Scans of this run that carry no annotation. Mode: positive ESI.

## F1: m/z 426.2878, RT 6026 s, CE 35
strong (>30%): 408.105 409.228
medium (5-30%): 247.158 313.376 357.205 377.150 380.185 381.877 390.359 395.174

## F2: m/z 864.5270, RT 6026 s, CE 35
strong (>30%): 743.227 847.226
medium (5-30%): 329.359 477.266 479.177 507.459 639.242
weak (<5%): 520.585 625.969 759.276

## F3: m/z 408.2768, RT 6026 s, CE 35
strong (>30%): 377.337
medium (5-30%): 319.176 320.300 363.241 373.303 389.804 390.665
weak (<5%): 308.310 339.185 343.331

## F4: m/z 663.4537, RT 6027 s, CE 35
strong (>30%): 552.404 608.441
medium (5-30%): 551.247 607.478
weak (<5%): 495.181 496.257 647.079

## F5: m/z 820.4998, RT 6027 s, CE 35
strong (>30%): 699.373 803.357
medium (5-30%): 329.018 477.051 521.213 698.706 802.247
weak (<5%): 365.987 479.379 611.252

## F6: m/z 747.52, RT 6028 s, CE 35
strong (>30%): 663.452 730.086
medium (5-30%): 480.117 504.463 507.171 565.852 629.419 659.898 687.732 728.837

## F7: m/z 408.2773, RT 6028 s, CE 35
strong (>30%): 377.345
medium (5-30%): 119.064 133.059 149.192 194.930 287.068 337.270 359.337 363.392 373.103

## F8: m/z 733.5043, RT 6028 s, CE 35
strong (>30%): 611.269 612.298 715.080 716.166
medium (5-30%): 265.238 507.262 595.306 679.271 697.100 699.644

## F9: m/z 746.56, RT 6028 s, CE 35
strong (>30%): 513.324 611.091 728.506 729.327
medium (5-30%): 334.319 397.119 455.281 578.508 609.079 631.543

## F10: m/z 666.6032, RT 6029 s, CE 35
strong (>30%): 280.980 421.404 493.421 498.750 504.238 538.920 575.337 584.401 586.990 635.352

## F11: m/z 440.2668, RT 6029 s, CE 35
strong (>30%): 409.102 421.446 422.341 423.405
medium (5-30%): 146.963 353.204 387.369 391.163 404.884 407.828

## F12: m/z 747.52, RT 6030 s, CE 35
strong (>30%): 663.352 729.283 729.966
medium (5-30%): 253.786 448.733 503.211 579.516 612.238 685.606 711.207

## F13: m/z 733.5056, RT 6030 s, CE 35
strong (>30%): 715.746
medium (5-30%): 504.295 519.670 547.052 549.304 568.283 611.387 612.246 714.509 716.605

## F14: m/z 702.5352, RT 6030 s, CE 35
strong (>30%): 463.112 567.204 671.212 685.342
medium (5-30%): 429.190 469.024 470.065 653.225 667.611 673.750

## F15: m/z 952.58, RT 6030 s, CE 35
strong (>30%): 935.365 936.100
medium (5-30%): 329.341 477.302 653.026 697.713 727.618 807.900 831.420 891.389

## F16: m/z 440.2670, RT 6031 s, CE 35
strong (>30%): 377.121 422.346
medium (5-30%): 160.981 326.053 353.159 367.022 387.169 408.242 409.085 423.175

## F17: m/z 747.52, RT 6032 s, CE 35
strong (>30%): 267.279 663.391 729.523 730.436
medium (5-30%): 401.463 542.423 603.639 631.144 716.040 728.588

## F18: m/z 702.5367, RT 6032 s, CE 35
strong (>30%): 371.276 411.046 567.332 685.266
medium (5-30%): 314.987 462.920 503.327 666.861 670.860 684.010

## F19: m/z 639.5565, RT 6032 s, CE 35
strong (>30%): 346.211 370.949 389.718 390.431 408.084 417.272 431.068 483.787 583.761 622.806

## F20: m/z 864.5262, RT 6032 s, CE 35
strong (>30%): 743.436 847.438
medium (5-30%): 373.286
weak (<5%): 479.331 521.116 568.425 620.727 636.773 655.245 759.283

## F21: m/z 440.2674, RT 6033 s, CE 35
strong (>30%): 422.264
medium (5-30%): 158.990 165.030 201.191 339.319 386.932 394.424 404.755 408.356 423.294

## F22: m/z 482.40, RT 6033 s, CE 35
strong (>30%): 465.292
weak (<5%): 283.176

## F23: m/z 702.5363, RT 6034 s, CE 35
strong (>30%): 287.241 429.373 432.444 446.868 463.551 556.124 567.421 683.756 684.433 685.358

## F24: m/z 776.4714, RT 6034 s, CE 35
strong (>30%): 655.420 759.186
medium (5-30%): 518.420 520.840 523.307 611.482 654.800 671.205 757.835
weak (<5%): 330.893

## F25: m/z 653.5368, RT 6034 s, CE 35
strong (>30%): 635.499
medium (5-30%): 383.325 403.297 453.530 544.638 565.685 597.764 599.478 617.544 621.570

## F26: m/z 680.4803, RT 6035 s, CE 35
strong (>30%): 443.525 466.461 547.227 563.375 588.049 616.104 643.643 662.602
medium (5-30%): 561.158 631.597

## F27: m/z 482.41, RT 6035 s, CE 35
strong (>30%): 465.238
weak (<5%): 283.200 465.865

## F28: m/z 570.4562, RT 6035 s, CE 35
strong (>30%): 553.236
medium (5-30%): 264.994 315.117 371.226 539.328 551.500
weak (<5%): 335.271 466.334 507.256 521.338

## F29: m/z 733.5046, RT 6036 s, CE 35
strong (>30%): 507.382 611.328 715.352 716.343
medium (5-30%): 329.290 436.252 478.293 612.376 629.287 637.264

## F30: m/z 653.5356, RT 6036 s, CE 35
strong (>30%): 635.604
medium (5-30%): 371.300 383.423 389.303 425.667 459.350 579.407 599.589 612.274 634.938

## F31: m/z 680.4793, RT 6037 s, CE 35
strong (>30%): 526.168 661.704 663.033
medium (5-30%): 213.019 459.312 545.652 611.862 644.821 648.000 652.609

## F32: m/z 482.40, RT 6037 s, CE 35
strong (>30%): 465.276

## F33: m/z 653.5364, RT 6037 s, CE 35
strong (>30%): 635.618
medium (5-30%): 363.914 401.105 439.237 443.464 455.516 599.590 612.020 634.931 636.718

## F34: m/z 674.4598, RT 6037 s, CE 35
strong (>30%): 379.238 545.188 600.819 656.114 657.311
medium (5-30%): 489.211 601.453 614.671 638.235 639.438

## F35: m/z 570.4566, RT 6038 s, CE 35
strong (>30%): 553.283
medium (5-30%): 270.914 371.267 463.311 521.459
weak (<5%): 419.229 448.219 485.310 534.469 541.844

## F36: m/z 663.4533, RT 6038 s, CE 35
strong (>30%): 551.405 607.387
medium (5-30%): 495.498
weak (<5%): 603.417

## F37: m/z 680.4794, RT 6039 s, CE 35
strong (>30%): 255.045 313.058 469.204 525.564 620.496 637.994 644.709 663.526
medium (5-30%): 465.175 577.151

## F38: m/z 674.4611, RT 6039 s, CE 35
strong (>30%): 353.116 368.407 544.854 545.484 583.402 601.122 638.533 656.376 657.300
medium (5-30%): 655.691

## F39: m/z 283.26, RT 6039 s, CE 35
strong (>30%): 247.091 265.307
medium (5-30%): 95.100 109.120 151.096 177.055
weak (<5%): 92.875 185.198 248.076 252.136

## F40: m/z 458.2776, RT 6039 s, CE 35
strong (>30%): 395.081 423.310 427.328 440.315
medium (5-30%): 204.125 221.108 315.277 345.228 426.339 441.377

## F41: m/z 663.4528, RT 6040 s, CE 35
strong (>30%): 551.395 607.438
weak (<5%): 495.276

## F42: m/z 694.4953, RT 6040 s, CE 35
strong (>30%): 663.349
medium (5-30%): 607.401

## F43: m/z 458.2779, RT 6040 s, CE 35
strong (>30%): 187.043 319.276 357.368 412.206 439.953
medium (5-30%): 227.087 241.242 360.215 429.441 438.099

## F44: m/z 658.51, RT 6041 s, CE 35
strong (>30%): 279.228 367.181 523.152 640.646 641.483
medium (5-30%): 220.993 425.306 440.450 459.379 494.847

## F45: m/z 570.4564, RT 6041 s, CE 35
strong (>30%): 371.310 552.704 553.429
medium (5-30%): 503.344 535.051
weak (<5%): 265.163 336.918 495.567 538.913 551.309

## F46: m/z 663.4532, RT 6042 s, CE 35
strong (>30%): 551.319 607.344
weak (<5%): 495.331 645.577

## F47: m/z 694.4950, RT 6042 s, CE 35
strong (>30%): 663.335
medium (5-30%): 607.437
weak (<5%): 663.958

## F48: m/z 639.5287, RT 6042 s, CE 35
strong (>30%): 495.545
medium (5-30%): 371.201 383.330 389.343 513.365 611.439 621.861
weak (<5%): 369.340 413.458 425.305

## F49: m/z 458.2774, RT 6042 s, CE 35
strong (>30%): 204.950 409.046 439.654 440.677 441.413
medium (5-30%): 391.013 398.377 404.248 422.254 430.695

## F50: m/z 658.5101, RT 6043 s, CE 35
strong (>30%): 641.351
medium (5-30%): 327.310 367.107 385.269 419.184 425.149 459.112 523.026 597.594 640.312

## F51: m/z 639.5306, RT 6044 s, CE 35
strong (>30%): 495.589
medium (5-30%): 371.325 383.440 389.177 401.138 512.229 513.023 611.628 621.384 622.202

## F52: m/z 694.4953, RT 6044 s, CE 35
strong (>30%): 663.479
medium (5-30%): 607.518

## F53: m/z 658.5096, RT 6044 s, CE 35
strong (>30%): 641.405
medium (5-30%): 353.060 367.247 459.187 523.337 623.634 626.435 627.451 639.580 640.419

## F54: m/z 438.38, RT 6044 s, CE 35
strong (>30%): 421.400
medium (5-30%): 388.908
weak (<5%): 315.186

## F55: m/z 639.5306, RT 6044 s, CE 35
strong (>30%): 495.562 496.601 514.105
medium (5-30%): 371.302 383.442 384.470 389.382 408.165 513.334 612.736

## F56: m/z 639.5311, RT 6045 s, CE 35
strong (>30%): 495.485
medium (5-30%): 383.464 389.354 513.113 621.439
weak (<5%): 401.136 512.508 535.473 611.647

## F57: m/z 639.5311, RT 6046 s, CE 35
strong (>30%): 495.472 496.562 514.107 621.586
medium (5-30%): 371.218 383.387 389.387 400.744 513.039 622.688

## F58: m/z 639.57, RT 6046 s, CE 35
strong (>30%): 495.514 513.262
medium (5-30%): 383.428 389.382 400.850 512.564 621.520
weak (<5%): 371.314 535.577 611.696

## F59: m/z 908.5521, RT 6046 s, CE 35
strong (>30%): 787.431 890.869 891.495
medium (5-30%): 292.125 356.818 440.896 505.207 563.332 683.294 715.579

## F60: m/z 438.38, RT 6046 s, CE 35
strong (>30%): 421.205
weak (<5%): 389.109 407.160

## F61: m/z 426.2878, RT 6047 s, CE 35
strong (>30%): 390.696 407.666 408.387
medium (5-30%): 288.262 339.320 372.889 384.782 391.420 395.236 409.285

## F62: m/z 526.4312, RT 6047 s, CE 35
strong (>30%): 509.314
medium (5-30%): 327.302
weak (<5%): 315.070 477.489 495.163 507.932

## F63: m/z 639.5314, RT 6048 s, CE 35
strong (>30%): 495.473 496.525
medium (5-30%): 383.342 384.366 389.292 513.057 513.994 612.626 621.468 622.501

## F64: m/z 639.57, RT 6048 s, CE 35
strong (>30%): 495.473 513.184
medium (5-30%): 371.448 383.473 621.641
weak (<5%): 369.278 389.214 400.658 611.455 620.974

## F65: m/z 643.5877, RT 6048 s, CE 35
strong (>30%): 625.682
medium (5-30%): 232.068 310.690 381.157 398.663 404.839 425.057 434.229 480.562 612.412

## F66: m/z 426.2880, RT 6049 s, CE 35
strong (>30%): 407.482 408.266
medium (5-30%): 240.088 284.166 377.189 380.191 385.274 388.138 389.951 395.450

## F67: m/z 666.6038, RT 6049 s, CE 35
strong (>30%): 565.343 566.495 575.553 582.287 610.424 630.608 647.588 648.646 649.648
medium (5-30%): 626.101

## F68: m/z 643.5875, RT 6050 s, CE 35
strong (>30%): 221.066 485.551 612.617 625.746 626.360
medium (5-30%): 343.062 388.898 520.105 576.168 608.323

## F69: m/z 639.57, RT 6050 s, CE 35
strong (>30%): 495.602
medium (5-30%): 389.252 401.147 512.546 513.229 611.424 621.560
weak (<5%): 369.346 371.244 406.746

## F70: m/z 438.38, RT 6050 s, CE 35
strong (>30%): 421.374
medium (5-30%): 407.167
weak (<5%): 371.050 375.284 392.155 402.261

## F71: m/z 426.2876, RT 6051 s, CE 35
strong (>30%): 408.389
medium (5-30%): 168.996 231.189 252.314 263.167 269.336 359.067 374.969 394.862 409.221

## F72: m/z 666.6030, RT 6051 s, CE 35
strong (>30%): 440.349 466.667 518.667 610.461 617.907 648.485 649.538 650.559
medium (5-30%): 585.657 612.990

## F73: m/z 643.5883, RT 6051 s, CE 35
strong (>30%): 282.312 371.811 404.442 521.626 555.322 600.656 607.645 625.231
medium (5-30%): 589.652 597.717

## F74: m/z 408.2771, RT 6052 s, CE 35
strong (>30%): 377.258
medium (5-30%): 195.034 390.304 391.194
weak (<5%): 131.105 250.290 283.191 372.718

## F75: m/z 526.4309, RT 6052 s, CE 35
strong (>30%): 509.387
medium (5-30%): 327.241 508.572
weak (<5%): 271.003 338.272 421.319 477.541 484.787 491.450 494.749

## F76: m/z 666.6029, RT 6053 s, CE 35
strong (>30%): 439.404 458.060 466.538 553.396 594.631 599.057 610.489 613.663 617.475 648.788

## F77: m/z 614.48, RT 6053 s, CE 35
strong (>30%): 596.627 597.328
medium (5-30%): 314.253 323.206 381.060 415.297 479.284 505.423 540.442 579.239

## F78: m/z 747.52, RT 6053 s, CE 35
strong (>30%): 663.317 729.279
medium (5-30%): 412.188 463.394 607.495 612.255 697.341 710.913 716.055 730.063

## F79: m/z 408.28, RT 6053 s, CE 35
strong (>30%): 377.307
medium (5-30%): 157.155 179.225
weak (<5%): 169.188 216.066 250.995 254.195 323.245 389.758 393.225

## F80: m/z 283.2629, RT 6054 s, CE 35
strong (>30%): 247.277 265.265
medium (5-30%): 95.025 109.083 121.058 163.168 165.169 177.187 213.086 225.161

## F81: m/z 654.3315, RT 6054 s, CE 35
strong (>30%): 637.335
medium (5-30%): 383.407 401.459 549.231 599.488 635.530 636.557
weak (<5%): 369.433 439.480 584.553

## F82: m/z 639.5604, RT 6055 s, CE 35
strong (>30%): 495.535 513.084 583.267 621.696
medium (5-30%): 371.371 383.458 387.123 389.261 582.538 611.544

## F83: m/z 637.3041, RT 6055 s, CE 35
strong (>30%): 581.355
medium (5-30%): 525.374

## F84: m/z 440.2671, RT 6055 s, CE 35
strong (>30%): 422.270
medium (5-30%): 251.211 303.294 373.270 383.991 387.089 391.200 409.228 421.385 423.087

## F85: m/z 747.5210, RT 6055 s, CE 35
strong (>30%): 256.125 663.340 729.409 730.547
medium (5-30%): 448.496 451.387 485.208 489.980 716.236 728.490

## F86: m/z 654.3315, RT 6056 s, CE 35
strong (>30%): 637.366
medium (5-30%): 635.677 636.627
weak (<5%): 383.380 389.201 439.411 599.016 599.779 612.255

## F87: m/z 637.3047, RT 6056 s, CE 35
strong (>30%): 581.275
medium (5-30%): 525.256

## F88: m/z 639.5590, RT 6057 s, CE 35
strong (>30%): 383.381 389.326 495.591 583.411 621.596
medium (5-30%): 369.443 406.831 512.922 582.275 611.625

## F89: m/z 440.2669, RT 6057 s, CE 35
strong (>30%): 421.513 422.278
medium (5-30%): 241.117 353.220 384.255 386.954 389.254 404.444 409.160 423.448

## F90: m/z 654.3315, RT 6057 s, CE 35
strong (>30%): 638.170
medium (5-30%): 431.214
weak (<5%): 260.123 325.178 341.824 440.314 472.508 555.344 609.298 636.700

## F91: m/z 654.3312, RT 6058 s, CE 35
strong (>30%): 637.265
medium (5-30%): 635.609
weak (<5%): 383.410 401.252 407.133 443.258

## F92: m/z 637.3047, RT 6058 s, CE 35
strong (>30%): 581.342
medium (5-30%): 525.302

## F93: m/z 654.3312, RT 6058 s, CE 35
strong (>30%): 638.350
medium (5-30%): 551.262 582.472 606.304 637.001
weak (<5%): 326.347 412.365 421.731 433.664 475.119

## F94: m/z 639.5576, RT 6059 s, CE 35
strong (>30%): 583.360 621.519
medium (5-30%): 371.282 383.412 389.461 401.273 407.066 495.593 582.266 611.547

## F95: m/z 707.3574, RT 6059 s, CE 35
strong (>30%): 637.261
medium (5-30%): 357.312 561.550 689.748
weak (<5%): 394.086 553.271 580.263 661.082 663.699 690.558

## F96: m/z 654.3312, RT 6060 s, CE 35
strong (>30%): 638.348
medium (5-30%): 636.578 637.641
weak (<5%): 383.193 402.175 551.425 605.538 619.436 624.963

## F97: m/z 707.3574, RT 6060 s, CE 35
strong (>30%): 637.445
medium (5-30%): 365.429 688.504 689.443
weak (<5%): 648.095 652.565 658.161 661.587 672.311 680.493

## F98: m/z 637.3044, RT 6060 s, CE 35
strong (>30%): 581.292 582.360
medium (5-30%): 526.301
weak (<5%): 525.312

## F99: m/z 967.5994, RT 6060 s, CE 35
strong (>30%): 431.194 637.250 684.960 737.967 740.355 784.661 904.905 948.810 951.154 951.889

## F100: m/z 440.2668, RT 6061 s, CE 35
strong (>30%): 422.423
medium (5-30%): 146.949 258.944 277.023 281.303 386.958 391.728 404.286 405.198 409.174

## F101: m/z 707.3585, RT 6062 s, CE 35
strong (>30%): 637.365
medium (5-30%): 680.272 689.071
weak (<5%): 319.353 394.210 431.234 447.897 493.473 615.409 676.518

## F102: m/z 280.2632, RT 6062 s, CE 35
strong (>30%): 245.245 263.276
medium (5-30%): 248.965
weak (<5%): 148.957 165.085 175.075 179.125 184.082 189.073 224.112

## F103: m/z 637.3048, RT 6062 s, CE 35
strong (>30%): 581.297 582.299
medium (5-30%): 525.311 526.370

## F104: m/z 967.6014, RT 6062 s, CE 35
strong (>30%): 683.820 684.616 740.535 741.950 752.690 755.118 948.747 949.968 952.055
medium (5-30%): 754.265

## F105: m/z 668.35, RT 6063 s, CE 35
strong (>30%): 637.369
weak (<5%): 581.362 649.568

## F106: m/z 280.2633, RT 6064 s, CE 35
strong (>30%): 245.200 263.158
medium (5-30%): 249.127
weak (<5%): 149.085 164.998 179.114 184.129 189.152 198.108

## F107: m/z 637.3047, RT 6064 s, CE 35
strong (>30%): 581.274 582.283
medium (5-30%): 525.236 526.328

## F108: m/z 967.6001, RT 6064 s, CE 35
strong (>30%): 432.150 684.291 740.532 752.696 754.681 785.706 907.647 910.632 948.809 951.925

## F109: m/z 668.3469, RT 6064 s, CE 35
strong (>30%): 637.327
weak (<5%): 581.233 649.521

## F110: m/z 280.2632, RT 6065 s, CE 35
strong (>30%): 245.206 263.167
weak (<5%): 165.041 179.109 184.178 249.011

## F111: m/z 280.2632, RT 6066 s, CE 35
strong (>30%): 246.292 264.231
medium (5-30%): 245.267
weak (<5%): 164.212 180.145 183.094 222.238

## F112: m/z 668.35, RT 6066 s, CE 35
strong (>30%): 637.354
weak (<5%): 581.326 649.686

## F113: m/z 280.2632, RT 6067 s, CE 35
strong (>30%): 264.256
medium (5-30%): 263.207
weak (<5%): 185.133

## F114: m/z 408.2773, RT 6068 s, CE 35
strong (>30%): 377.227
medium (5-30%): 195.133 390.449
weak (<5%): 191.235 217.064 343.052 359.162 373.324 389.391 391.300

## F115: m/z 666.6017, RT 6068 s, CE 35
strong (>30%): 373.044 467.939 636.037 649.555
medium (5-30%): 278.891 309.150 439.197 494.480 495.586 632.527

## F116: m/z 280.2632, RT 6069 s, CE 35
strong (>30%): 246.282 263.167 264.225
medium (5-30%): 245.196
weak (<5%): 165.160 166.109 190.127 222.195 225.075

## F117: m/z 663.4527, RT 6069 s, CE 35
strong (>30%): 551.448 607.395
weak (<5%): 495.410

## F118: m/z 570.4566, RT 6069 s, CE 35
strong (>30%): 552.772 553.404
medium (5-30%): 182.811 315.047 355.379 384.333 431.055 469.155 534.985 551.710

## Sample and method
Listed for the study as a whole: food metagenome, blank sample
MS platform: LTQ-FT (Thermo Fisher Scientific)
Sample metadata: food: Yogurt; organism: food metagenome
Study: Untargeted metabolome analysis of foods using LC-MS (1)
